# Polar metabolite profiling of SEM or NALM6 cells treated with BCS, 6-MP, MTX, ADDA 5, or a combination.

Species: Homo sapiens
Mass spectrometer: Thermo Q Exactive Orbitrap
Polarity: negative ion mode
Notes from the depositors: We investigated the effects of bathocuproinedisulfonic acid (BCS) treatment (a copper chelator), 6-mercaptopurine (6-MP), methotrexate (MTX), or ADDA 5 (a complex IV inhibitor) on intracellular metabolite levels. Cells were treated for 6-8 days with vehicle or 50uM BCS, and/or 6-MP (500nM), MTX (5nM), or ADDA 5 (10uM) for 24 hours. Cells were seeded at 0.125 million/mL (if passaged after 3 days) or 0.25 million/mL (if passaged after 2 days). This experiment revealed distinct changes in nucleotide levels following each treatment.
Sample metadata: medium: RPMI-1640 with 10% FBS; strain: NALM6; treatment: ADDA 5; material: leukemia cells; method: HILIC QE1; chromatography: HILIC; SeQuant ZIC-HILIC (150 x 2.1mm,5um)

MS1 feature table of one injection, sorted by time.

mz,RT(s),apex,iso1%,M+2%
394.965,11,3.9e6,-,-
135.030,11,1.7e6,-,-
105.019,11,1.4e6,-,-
146.966,11,4.8e5,-,-
257.982,11,4.2e5,17,-
73.017,15,2.6e6,-,-
135.030,18,1.6e6,-,-
146.966,18,5.0e5,-,-
394.966,19,4.0e6,17,-
257.982,20,5.5e5,-,-
257.982,32,5.2e5,14,-
94.981,33,3.2e6,3,3
105.019,33,1.6e6,-,-
85.004,33,1.1e6,-,-
83.025,33,6.5e5,-,-
103.004,33,5.8e5,-,-
73.017,47,3.7e6,-,-
115.004,47,1.0e6,-,-
103.004,47,8.6e5,-,-
138.020,50,2.5e6,-,-
129.020,51,1.0e6,-,-
76.988,63,2.6e6,-,-
135.030,75,2.1e6,-,-
111.020,75,4.4e5,-,-
105.019,76,1.7e6,-,-
75.009,76,7.5e5,-,-
85.004,81,1.4e6,-,-
128.035,93,3.6e6,-,-
172.958,93,6.8e5,-,-
117.019,93,5.4e5,-,-
75.009,99,8.0e5,-,-
410.997,104,4.4e5,-,-
106.041,107,1.3e6,-,-
83.025,107,1.3e6,-,-
100.986,107,5.5e5,-,-
81.046,107,5.1e5,-,-
745.505,107,4.3e5,-,-
122.036,107,4.0e5,-,-
94.981,109,7.5e6,-,-
325.185,109,5.2e6,19,4
654.304,109,3.7e6,25,3
484.307,109,3.6e6,23,-
788.547,109,3.3e6,54,15
138.020,109,3.2e6,-,-
311.169,109,3.1e6,16,6
339.200,109,2.6e6,20,-
80.965,109,2.4e6,-,-
883.536,109,2.0e6,50,-
766.541,109,1.9e6,-,-
747.520,109,1.8e6,65,24
485.993,109,1.6e6,22,-
834.531,109,1.5e6,84,-
760.515,109,1.5e6,50,-
861.551,109,1.3e6,48,-
786.531,109,1.3e6,43,-
812.547,109,1.3e6,47,-
106.996,109,1.2e6,-,-
819.520,109,1.1e6,29,-
863.566,109,1.1e6,48,-
88.988,109,9.3e5,-,-
773.536,109,9.2e5,66,-
810.531,109,9.1e5,48,-
166.015,109,8.8e5,-,-
534.304,109,7.7e5,42,-
626.272,109,7.6e5,25,-
163.077,109,7.0e5,-,-
89.025,109,6.8e5,-,-
434.309,109,6.6e5,22,-
157.123,109,6.5e5,-,-
473.284,109,5.9e5,31,-
312.291,109,5.8e5,-,-
126.020,109,5.7e5,-,-
857.520,109,5.7e5,-,-
482.255,109,5.6e5,38,-
746.512,109,5.6e5,-,-
76.970,109,4.9e5,-,-
166.054,109,4.9e5,-,-
838.561,109,4.5e5,-,-
169.008,109,4.5e5,-,-
332.174,109,4.1e5,28,-
833.519,109,4.1e5,-,-
717.299,109,4.0e5,-,-
258.008,110,2.4e6,-,-
268.984,112,4.8e5,-,-
260.993,114,2.8e6,11,-
265.148,114,1.9e6,12,-
224.003,114,1.5e6,-,-
248.080,114,1.4e6,-,-
226.007,114,8.7e5,-,-
228.022,114,6.5e5,-,-
269.249,114,4.5e5,-,-
226.034,114,4.1e5,-,-
454.969,116,5.9e6,19,-
364.987,116,5.8e6,18,14
394.007,116,2.3e6,-,-
245.972,116,2.2e6,8,-
410.002,116,2.1e6,-,-
391.025,116,1.9e6,20,-
438.992,116,1.7e6,19,-
420.034,116,1.7e6,22,-
682.013,116,1.6e6,38,11
654.304,116,1.2e6,-,-
279.160,116,1.1e6,-,-
506.979,116,1.0e6,-,-
388.061,116,9.8e5,-,-
341.061,116,9.4e5,-,-
297.153,116,8.8e5,-,-
337.013,116,7.0e5,-,-
698.008,116,6.5e5,-,-
370.007,116,5.9e5,-,-
382.998,116,5.6e5,-,-
486.996,116,4.4e5,-,-
332.006,117,6.8e6,-,-
349.009,117,5.9e6,18,9
309.171,117,5.8e6,18,2
265.029,117,4.0e6,13,-
276.988,117,2.7e6,-,-
408.981,117,2.6e6,-,-
277.181,117,2.5e6,15,-
325.185,117,2.4e6,-,-
257.982,117,2.4e6,-,-
275.980,117,2.2e6,-,-
259.985,117,1.7e6,-,-
788.546,117,1.6e6,-,-
224.003,117,1.6e6,-,-
447.135,117,1.5e6,23,-
281.249,117,1.4e6,-,-
154.981,117,1.3e6,-,-
227.202,117,1.1e6,-,-
290.991,117,1.1e6,-,-
259.011,117,8.2e5,-,-
239.129,117,8.1e5,-,-
305.019,117,7.3e5,-,-
185.987,117,6.6e5,-,-
248.582,117,6.5e5,-,-
416.948,117,6.4e5,-,-
170.995,117,6.1e5,-,-
363.978,117,5.9e5,-,-
269.213,117,5.8e5,-,-
251.096,117,5.7e5,-,-
229.977,117,5.6e5,-,-
251.483,117,4.9e5,-,-
229.987,117,4.2e5,-,-
318.998,117,4.1e5,-,-
396.961,117,4.1e5,-,-
201.982,117,4.1e5,-,-
885.551,118,2.4e6,59,-
135.030,118,1.8e6,-,-
74.025,118,7.2e5,-,-
231.176,118,4.6e5,-,-
485.993,120,2.1e6,-,-
271.228,120,5.2e5,-,-
247.171,120,4.1e5,-,-
289.998,120,4.1e5,-,-
374.246,120,6.4e6,23,3
258.008,120,5.0e6,-,-
381.012,120,4.5e6,-,-
138.020,120,3.5e6,-,-
152.989,120,3.5e6,-,-
820.573,120,2.9e6,46,-
210.041,120,2.5e6,-,-
171.139,120,2.3e6,-,-
255.114,120,2.2e6,17,-
846.588,120,1.9e6,-,-
349.978,120,1.9e6,-,-
123.999,120,1.7e6,-,-
792.541,120,1.5e6,65,-
763.562,120,1.4e6,-,-
193.008,120,1.3e6,-,-
393.023,120,1.3e6,-,-
212.002,120,1.2e6,-,-
199.170,120,1.2e6,-,-
336.021,120,1.0e6,-,-
842.557,120,8.8e5,37,-
213.150,120,8.3e5,-,-
269.140,120,7.7e5,-,-
503.974,120,7.5e5,19,36
241.218,120,6.9e5,-,-
199.134,120,6.4e5,-,-
383.009,120,6.4e5,-,-
410.979,120,6.3e5,-,-
229.017,120,6.2e5,-,-
767.545,120,6.1e5,-,-
185.155,120,6.1e5,-,-
334.002,120,6.0e5,-,-
354.102,120,5.9e5,-,-
86.025,120,5.6e5,-,-
747.519,120,5.6e5,-,-
498.290,120,5.6e5,46,-
253.218,120,5.4e5,-,-
249.150,120,5.3e5,-,-
243.197,120,5.0e5,-,-
482.255,120,4.9e5,41,-
639.900,120,4.9e5,25,-
172.958,120,4.8e5,-,-
227.166,120,4.7e5,-,-
748.527,120,4.5e5,-,-
221.155,120,4.4e5,-,-
750.545,120,4.2e5,-,-
309.985,120,4.2e5,-,-
